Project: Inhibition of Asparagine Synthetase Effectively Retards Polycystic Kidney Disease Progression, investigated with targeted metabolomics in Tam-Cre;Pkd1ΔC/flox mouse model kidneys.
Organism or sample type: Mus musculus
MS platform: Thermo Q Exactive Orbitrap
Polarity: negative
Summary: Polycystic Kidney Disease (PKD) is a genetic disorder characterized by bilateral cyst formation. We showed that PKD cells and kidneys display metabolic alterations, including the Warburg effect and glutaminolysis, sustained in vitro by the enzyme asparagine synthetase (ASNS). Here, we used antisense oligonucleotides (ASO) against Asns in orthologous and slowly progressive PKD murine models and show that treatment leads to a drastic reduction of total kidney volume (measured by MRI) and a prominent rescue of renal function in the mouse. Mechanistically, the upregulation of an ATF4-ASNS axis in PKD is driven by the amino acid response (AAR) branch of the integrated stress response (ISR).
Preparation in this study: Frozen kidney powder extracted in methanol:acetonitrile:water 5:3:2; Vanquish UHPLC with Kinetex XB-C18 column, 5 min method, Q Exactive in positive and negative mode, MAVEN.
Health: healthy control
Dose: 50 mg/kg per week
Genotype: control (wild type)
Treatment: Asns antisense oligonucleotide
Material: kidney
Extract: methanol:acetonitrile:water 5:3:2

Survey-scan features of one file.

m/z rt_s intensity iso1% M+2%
236.971 65 2.6e5 - -
172.994 65 7.1e4 - -
172.994 66 7.2e4 - -
117.929 66 1.5e5 - -
151.040 66 1.6e5 - -
101.024 66 1.1e5 - -
234.976 66 6.5e5 - -
120.032 67 1.2e5 - -
92.025 67 1.1e5 - -
164.072 67 3.2e5 - -
78.919 67 4.0e5 - -
120.032 68 1.2e5 - -
134.895 69 2.5e5 - -
234.976 69 6.3e5 - -
164.072 69 3.9e5 10 -
194.906 69 3.2e5 - -
113.036 69 1.4e5 - -
222.026 69 1.3e5 9 10
277.976 69 6.2e4 - -
72.009 69 1.6e5 - -
151.040 69 1.6e5 - -
120.032 70 1.2e5 - -
121.030 70 9.5e4 - -
74.025 70 3.0e5 - -
78.919 71 3.8e5 - -
93.021 71 9.1e4 - -
72.009 71 1.7e5 - -
85.004 71 1.4e5 - -
234.976 71 6.3e5 - -
151.040 71 1.5e5 - -
109.041 71 1.4e5 - -
113.036 72 1.6e5 - -
117.929 72 1.6e5 - -
121.030 72 8.5e4 - -
120.032 72 1.2e5 - -
117.929 73 1.5e5 - -
151.040 73 1.5e5 - -
103.004 73 7.9e4 - -
74.025 74 2.9e5 3 -
132.923 74 8.8e4 - -
194.906 74 2.8e5 - -
86.025 74 1.9e5 - -
182.046 74 1.8e5 - -
120.032 74 1.2e5 - -
69.009 74 1.3e5 - -
113.036 75 1.5e5 - -
78.919 76 3.9e5 - -
74.025 76 2.9e5 - -
234.976 77 6.1e5 - -
194.906 77 3.0e5 - -
74.025 78 3.0e5 - -
151.040 78 1.5e5 - -
120.032 78 1.2e5 - -
78.919 78 3.8e5 - -
85.004 78 1.6e5 - -
101.024 78 1.1e5 - -
117.929 78 1.7e5 - -
78.919 79 3.8e5 - -
98.025 79 3.4e5 - -
74.025 79 3.1e5 - -
113.036 79 1.7e5 - -
84.009 79 7.2e4 - -
102.020 79 6.6e4 - -
94.981 80 1.1e5 - -
75.009 80 4.2e5 2 -
115.051 80 3.0e5 - -
113.036 80 1.5e5 - -
72.993 80 1.1e5 - -
147.959 80 1.1e5 - -
188.986 80 6.1e5 6 4
234.976 80 5.8e5 - -
72.009 81 1.8e5 - -
234.976 82 6.0e5 - -
151.040 82 1.5e5 - -
93.021 82 9.5e4 - -
147.959 82 9.0e4 - -
117.929 82 1.6e5 - -
120.032 82 1.3e5 - -
103.015 82 6.6e4 - -
72.009 82 1.6e5 - -
151.040 83 1.4e5 - -
121.030 83 1.0e5 - -
113.036 83 1.6e5 - -
120.032 83 1.2e5 6 -
147.959 84 9.5e4 - -
151.040 85 1.5e5 - -
117.929 85 1.5e5 - -
120.032 85 1.2e5 - -
117.019 85 7.1e4 - -
234.976 86 5.2e5 - -
187.010 86 3.2e5 - -
98.025 86 3.0e5 - -
194.906 86 2.8e5 - -
72.009 86 1.8e5 - -
113.036 86 1.7e5 - -
121.030 86 8.9e4 - -
126.965 86 5.2e5 - -
114.934 86 7.9e4 - -
78.919 86 3.9e5 - -
99.020 86 1.5e5 - -
120.032 86 1.3e5 - -
101.024 87 1.0e5 - -
129.056 87 7.5e4 - -
78.919 87 3.8e5 - -
121.030 88 9.1e4 - -
194.906 88 3.2e5 - -
98.025 88 3.0e5 - -
117.929 88 1.6e5 - -
151.040 88 1.6e5 - -
78.919 89 3.7e5 - -
172.991 89 1.2e5 - -
72.009 90 1.7e5 - -
117.929 90 1.5e5 - -
74.025 91 3.2e5 - -
113.036 91 1.6e5 7 -
129.056 91 7.1e4 - -
98.025 91 3.1e5 - -
192.067 91 2.1e5 13 -
120.032 91 1.1e5 - -
121.030 91 1.0e5 - -
75.009 92 3.3e5 - -
172.994 92 1.5e5 - -
72.009 93 1.7e5 - -
117.929 93 1.4e5 - -
151.040 93 1.5e5 - -
72.009 94 1.6e5 - -
151.040 94 1.6e5 - -
120.032 94 1.2e5 - -
86.025 95 1.6e5 - -
114.934 95 6.6e4 - -
78.919 96 3.9e5 - -
113.036 96 1.7e5 - -
97.041 96 1.8e5 - -
117.929 96 1.6e5 - -
194.906 96 2.9e5 - -
172.991 96 2.4e5 4 5
72.009 96 1.6e5 - -
121.030 96 9.7e4 - -
89.024 96 2.1e5 - -
187.010 97 2.7e5 - -
120.032 97 1.1e5 - -
103.004 97 8.8e4 - -
172.993 97 1.8e5 - -
101.024 97 1.1e5 - -
127.001 97 3.2e5 - -
151.040 97 1.7e5 12 -
97.041 98 1.7e5 - -
113.036 98 1.5e5 - -
72.009 98 1.5e5 - -
117.929 98 1.4e5 - -
98.025 99 2.6e5 - -
101.024 100 1.1e5 - -
78.919 100 3.9e5 - -
112.986 101 2.3e5 - -
72.009 101 1.6e5 - -
202.987 101 1.4e5 - -
172.994 102 1.4e5 - -
78.919 103 3.9e5 - -
113.036 103 1.6e5 - -
172.994 103 1.4e5 - -
207.942 103 6.4e4 - -
661.613 103 2.2e5 57 -
784.150 103 1.3e5 - -
201.026 104 4.0e5 7 17
172.994 104 1.8e5 - -
95.025 104 1.1e5 - -
65.015 104 8.9e4 - -
156.991 104 7.0e4 - -
456.796 104 5.2e5 9 88
80.917 104 4.9e5 - -
376.870 104 2.3e5 - -
443.167 104 2.1e5 - -
454.798 104 1.7e5 - -
250.072 104 1.4e5 - -
460.792 104 1.4e5 - -
374.872 104 1.0e5 - -
378.868 104 9.1e4 - -
457.183 104 6.7e4 - -
176.970 104 6.6e4 - -
160.939 104 6.5e4 - -
432.084 104 7.2e4 - -
124.052 104 6.3e4 - -
170.082 105 2.5e5 - -
72.009 105 1.6e5 - -
295.130 105 1.6e5 - -
334.133 105 9.1e4 24 -
238.913 105 8.1e4 - -
247.119 105 6.4e4 - -
221.958 105 2.1e5 - -
230.997 105 1.8e5 - -
247.028 105 1.7e5 - -
401.182 105 1.4e5 21 -
399.166 105 1.2e5 27 -
429.083 105 1.1e5 - -
304.123 105 8.4e4 - -
126.965 105 5.5e5 - -
317.124 105 3.9e5 - -
433.114 105 3.8e5 - -
214.108 105 3.7e5 13 -
202.018 105 3.0e5 - -
97.041 105 1.8e5 - -
109.041 105 1.7e5 - -
188.972 105 1.0e5 - -
162.023 105 1.0e5 - -
240.085 105 9.0e4 - -
273.098 105 7.7e4 - -
349.150 105 7.7e4 - -
277.069 105 7.1e4 - -
74.025 106 4.0e5 - -
431.098 106 3.8e5 22 -
272.023 106 2.6e5 - -
228.124 106 2.5e5 - -
416.193 106 2.1e5 - -
261.044 106 1.7e5 - -
193.072 106 1.5e5 - -
201.113 106 1.1e5 - -
418.208 106 1.0e5 - -
210.994 106 9.5e4 - -
91.030 106 8.5e4 - -
271.070 106 8.2e4 - -
375.166 106 8.2e4 - -
174.059 106 6.3e4 - -
242.140 106 4.6e5 16 -
243.992 106 3.3e5 - -
217.003 106 2.4e5 - -
317.034 106 1.8e5 - -
361.150 106 1.5e5 - -
403.197 106 9.9e4 - -
234.976 106 6.6e5 - -
235.974 106 6.2e5 - -
243.078 106 5.3e5 - -
287.023 106 5.1e5 - -
184.098 106 2.8e5 - -
447.093 106 2.6e5 - -
243.171 106 2.2e5 - -
219.124 106 2.1e5 - -
220.960 106 1.9e5 - -
245.013 106 1.8e5 - -
177.059 106 1.3e5 - -
240.124 106 1.2e5 - -
433.208 106 1.2e5 - -
301.039 106 1.1e5 - -
263.023 106 9.7e4 - -
445.078 106 9.7e4 - -
347.135 106 9.5e4 - -
347.171 106 8.8e4 - -
303.181 106 8.7e4 - -
222.956 106 8.3e4 - -
153.019 106 6.2e5 - -
385.187 106 5.9e5 17 -
106.041 106 2.9e5 - -
245.093 106 2.3e5 - -
218.049 106 2.0e5 - -
90.986 106 1.7e5 - -
383.171 106 1.6e5 25 -
213.012 106 1.3e5 - -
316.122 106 9.0e4 - -
289.166 106 8.5e4 - -
82.030 106 7.1e4 - -
266.140 106 6.5e4 - -
179.065 107 6.8e5 14 -
254.140 107 2.4e5 - -
261.134 107 2.3e5 - -
261.124 107 1.6e5 - -
116.035 107 1.4e5 - -
379.123 107 1.2e5 - -
345.119 107 1.0e5 - -
207.012 107 6.8e5 - -
268.155 107 5.0e5 - -
373.187 107 4.7e5 - -
184.067 107 1.7e5 - -
256.155 107 1.2e5 - -
174.955 107 1.2e5 - -
449.109 107 8.6e4 - -
361.187 107 6.3e4 - -
309.101 107 4.1e5 - -
157.087 107 1.7e5 - -
515.087 107 1.7e5 - -
284.150 107 1.2e5 - -
326.088 107 1.1e5 - -
327.145 107 1.0e5 - -
425.112 107 9.5e4 - -
429.213 107 9.3e4 - -
391.197 107 9.2e4 - -
447.224 107 7.5e4 - -
168.989 107 5.9e5 - -
215.129 107 5.4e5 12 -
303.145 107 4.7e5 - -
212.979 107 4.3e5 - -
348.149 107 3.1e5 29 -
329.161 107 3.0e5 - -
287.150 107 3.0e5 - -
393.139 107 2.6e5 - -
191.075 107 2.4e5 - -
198.083 107 2.1e5 - -
373.114 107 2.0e5 - -
511.149 107 1.8e5 - -
198.114 107 1.8e5 - -
387.130 107 1.8e5 - -
277.156 107 1.7e5 - -
159.103 107 1.7e5 - -
407.154 107 1.7e5 - -
380.175 107 1.6e5 - -
79.957 107 1.5e5 - -
327.109 107 1.4e5 - -
381.101 107 1.2e5 - -
347.208 107 1.2e5 - -
305.161 107 1.1e5 - -
336.149 107 1.1e5 - -
231.124 107 9.6e4 - -
273.171 107 8.5e4 - -
469.138 107 6.6e4 - -
200.088 108 5.9e5 22 -
296.082 108 5.3e5 - -
286.166 108 4.9e5 - -
360.721 108 3.6e5 - -
351.018 108 3.3e5 - -
445.208 108 3.2e5 - -
362.719 108 2.9e5 - -
431.192 108 2.7e5 - -
251.969 108 2.3e5 - -
134.047 108 2.3e5 - -
216.854 108 1.7e5 - -
441.107 108 1.7e5 - -
200.129 108 1.3e5 - -
183.103 108 1.1e5 - -
421.170 108 9.8e4 - -
405.141 108 9.8e4 - -
389.182 108 8.5e4 - -
445.244 108 7.3e4 - -
79.957 108 6.4e4 - -
217.018 108 7.5e5 - -
214.145 108 5.6e5 - -
455.186 108 3.5e5 - -
387.203 108 2.9e5 20 -
351.054 108 2.9e5 - -
485.196 108 2.9e5 - -
233.095 108 2.8e5 - -
527.144 108 1.9e5 - -
202.022 108 1.8e5 - -
121.066 108 1.7e5 - -
101.024 108 1.6e5 - -
206.098 108 1.4e5 - -
274.112 108 1.4e5 - -
93.021 108 1.3e5 - -
360.149 108 1.3e5 - -
165.056 108 1.3e5 - -
275.150 108 1.2e5 - -
285.171 108 1.2e5 - -
512.269 108 1.0e5 - -
243.124 108 9.6e4 - -
413.218 108 9.2e4 - -
364.997 108 9.1e4 - -
383.208 108 7.5e4 - -
287.186 108 7.2e4 - -
427.234 108 6.5e4 - -
514.284 108 6.6e5 37 -
126.965 108 5.4e5 - -
80.917 108 4.7e5 - -
236.096 108 4.1e5 - -
299.161 108 3.7e5 16 -
313.177 108 3.5e5 - -
244.155 108 3.4e5 - -
234.064 108 3.3e5 - -
227.129 108 2.1e5 - -
485.634 108 1.8e5 - -
257.139 108 1.7e5 - -
269.140 108 1.6e5 - -
381.124 108 1.3e5 - -
285.134 108 1.2e5 - -
213.113 108 1.1e5 - -
393.065 108 9.9e4 - -
239.129 108 9.3e4 - -
486.228 108 7.6e4 - -
375.203 108 7.2e4 - -
486.642 108 2.7e5 - -
247.072 108 2.6e5 - -
417.213 108 2.0e5 - -
483.152 108 1.7e5 - -
473.634 108 1.5e5 - -
613.181 108 1.4e5 - -
211.098 108 1.2e5 - -
283.155 108 1.1e5 - -
289.131 108 9.3e4 - -
273.134 108 8.8e4 - -
144.923 108 8.4e4 - -
283.166 109 4.7e5 17 -
269.151 109 4.3e5 - -
401.218 109 3.8e5 17 -
245.139 109 2.6e5 - -
100.934 109 1.4e5 - -
343.176 109 1.2e5 - -
223.145 109 8.0e4 - -
403.189 109 7.6e4 - -
287.114 109 7.3e4 - -
207.106 109 5.1e5 - -
117.929 109 4.3e5 - -
218.122 109 3.7e5 - -
173.118 109 2.8e5 - -
149.061 109 2.0e5 - -
